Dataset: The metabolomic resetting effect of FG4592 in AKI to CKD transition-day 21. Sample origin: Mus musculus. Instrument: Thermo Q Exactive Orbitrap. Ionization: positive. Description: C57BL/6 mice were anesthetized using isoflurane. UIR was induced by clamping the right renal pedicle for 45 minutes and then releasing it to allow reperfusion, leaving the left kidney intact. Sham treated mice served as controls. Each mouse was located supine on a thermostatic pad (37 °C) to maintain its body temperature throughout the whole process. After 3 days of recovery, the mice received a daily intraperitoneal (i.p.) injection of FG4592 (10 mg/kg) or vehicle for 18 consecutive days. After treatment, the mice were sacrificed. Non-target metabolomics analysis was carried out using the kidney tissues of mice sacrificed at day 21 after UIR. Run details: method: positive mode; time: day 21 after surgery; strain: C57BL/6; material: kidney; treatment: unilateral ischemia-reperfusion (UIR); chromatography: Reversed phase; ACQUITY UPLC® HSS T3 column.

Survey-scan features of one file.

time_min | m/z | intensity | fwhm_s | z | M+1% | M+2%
8.89 | 136.1 | 8.4e5 | 17 | - | - | -
8.89 | 132.1 | 4.3e5 | 17 | - | - | -
8.89 | 141.1 | 3.5e5 | 32 | - | - | -
8.89 | 171.1 | 3.4e5 | 11 | - | - | -
8.89 | 128.1 | 3.1e5 | 15 | - | - | -
8.89 | 160.1 | 2.9e5 | 215 | - | - | -
8.89 | 125.1 | 2.4e5 | 23 | - | - | -
8.89 | 99.5 | 1.8e5 | 23 | - | - | -
8.91 | 116.1 | 1.8e6 | 78 | - | - | -
8.91 | 144.1 | 1.0e6 | 12 | - | - | -
8.91 | 224.1 | 8.1e5 | 40 | - | - | -
8.91 | 391.3 | 8.1e5 | 147 | - | - | -
8.91 | 134.1 | 2.0e5 | 12 | - | - | -
8.91 | 211.1 | 1.7e5 | 12 | - | - | -
8.94 | 199.2 | 9.7e5 | 58 | 1 | 12 | -
8.94 | 128.1 | 8.9e5 | 37 | - | - | -
8.94 | 194.1 | 7.8e5 | 26 | 1 | 16 | -
8.94 | 167.0 | 5.0e5 | 263 | - | - | -
8.94 | 129.1 | 3.6e5 | 110 | - | - | -
8.94 | 90.5 | 3.3e5 | 11 | - | - | -
8.94 | 174.1 | 3.1e5 | 27 | - | - | -
8.94 | 157.1 | 3.1e5 | 8 | - | - | -
8.94 | 237.2 | 3.0e5 | 24 | - | - | -
8.94 | 100.1 | 1.8e5 | 12 | - | - | -
8.96 | 204.1 | 2.1e6 | 6 | - | - | -
8.96 | 150.0 | 1.9e6 | 359 | - | - | -
8.96 | 144.1 | 8.9e5 | 6 | - | - | -
8.96 | 110.5 | 2.8e5 | 24 | - | - | -
8.96 | 125.1 | 2.0e5 | 6 | - | - | -
8.99 | 182.2 | 2.4e6 | 5 | 1 | 12 | -
8.99 | 211.1 | 2.0e5 | 15 | - | - | -
8.99 | 137.1 | 1.9e5 | 12 | - | - | -
9.01 | 430.2 | 3.6e6 | 6 | - | - | -
9.01 | 175.2 | 1.5e6 | 5 | - | - | -
9.01 | 138.1 | 3.6e5 | 6 | - | - | -
9.01 | 99.5 | 2.0e5 | 9 | - | - | -
9.01 | 755.1 | 1.8e5 | 17 | - | - | -
9.04 | 420.2 | 3.4e6 | 9 | - | - | -
9.04 | 130.2 | 2.2e6 | 6 | 1 | 8 | 20
9.04 | 401.3 | 5.9e5 | 5 | - | - | -
